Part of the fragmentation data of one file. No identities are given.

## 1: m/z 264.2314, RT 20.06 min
MZ             Intensity (%)
=============================
264.231        100

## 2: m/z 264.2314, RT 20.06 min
MZ             Intensity (%)
=============================
219.174        100
203.143        56
220.177        29
134.028        16
161.134        10
168.092        9
247.085        9
204.150        7
195.089        6
234.093        5
219.101        5
173.787        4
184.204        4
191.099        4
185.125        4
211.122        4
193.946        3
225.250        3
183.059        3
122.070        3
159.082        3
206.073        2
195.135        2

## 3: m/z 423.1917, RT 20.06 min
MZ             Intensity (%)
=============================
423.191        100

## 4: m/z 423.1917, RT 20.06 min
MZ             Intensity (%)
=============================
423.186        100
124.110        94
170.096        68
154.060        66
230.109        65
219.091        57
290.111        53
106.063        50
279.119        49
293.192        48
136.073        39
245.104        39
247.088        38
281.126        37
356.209        36
278.978        35
233.111        33
195.088        32
294.121        32
306.115        29
273.164        28
237.148        27
381.196        25
267.102        24
117.054        24
251.071        23
351.161        23
396.191        22

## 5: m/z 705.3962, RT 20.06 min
MZ             Intensity (%)
=============================
705.398        100

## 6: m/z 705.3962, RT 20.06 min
MZ             Intensity (%)
=============================
645.388        100
646.382        70
377.213        45
321.159        41
155.044        41
647.378        34
221.122        34
584.789        33
124.108        33
253.133        31
395.226        29
503.269        29
160.965        27
193.079        27
379.240        25
602.301        25
294.133        24
277.132        23
264.155        22
295.183        21
413.142        20
429.181        20
656.348        19
382.192        19
502.268        18
220.109        18
263.158        18
657.332        17

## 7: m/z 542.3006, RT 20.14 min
MZ             Intensity (%)
=============================
542.300        100

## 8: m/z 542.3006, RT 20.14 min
MZ             Intensity (%)
=============================
124.109        100
130.062        92
239.154        85
144.079        67
353.219        64
281.162        55
172.073        40
219.131        38
181.066        34
158.089        33
115.056        32
439.201        31
240.163        31
347.154        30
426.222        29
354.214        29
395.155        27
237.144        26
230.138        26
425.241        26
207.101        25
238.142        24
366.194        21
464.225        21
160.073        20
527.221        20
428.224        20
452.233        19

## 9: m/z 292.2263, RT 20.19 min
MZ             Intensity (%)
=============================
292.227        100

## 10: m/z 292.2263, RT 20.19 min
MZ             Intensity (%)
=============================
120.080        100
292.224        96
274.214        72
136.112        62
222.123        45
110.100        43
207.093        23
121.086        21
190.148        21
176.146        21
247.227        19
144.082        19
250.142        18
250.107        16
225.133        16
221.101        16
238.125        13
275.218        12
151.104        11
265.162        11
122.089        10
124.067        10
127.056        10
239.103        9
106.065        8
237.084        8
249.094        8
260.124        7

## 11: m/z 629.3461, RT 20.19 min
MZ             Intensity (%)
=============================
629.347        100
625.352        9

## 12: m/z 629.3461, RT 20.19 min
MZ             Intensity (%)
=============================
365.224        100
169.074        40
261.138        39
156.084        38
136.112        36
158.095        36
279.182        34
124.110        33
379.250        33
122.093        30
584.281        29
108.080        29
236.148        29
444.242        29
526.286        26
224.144        26
138.130        24
366.223        24
202.084        23
541.294        23
405.237        23
144.083        22
245.131        22
361.155        22
370.178        22
253.177        21
586.299        21
138.093        20
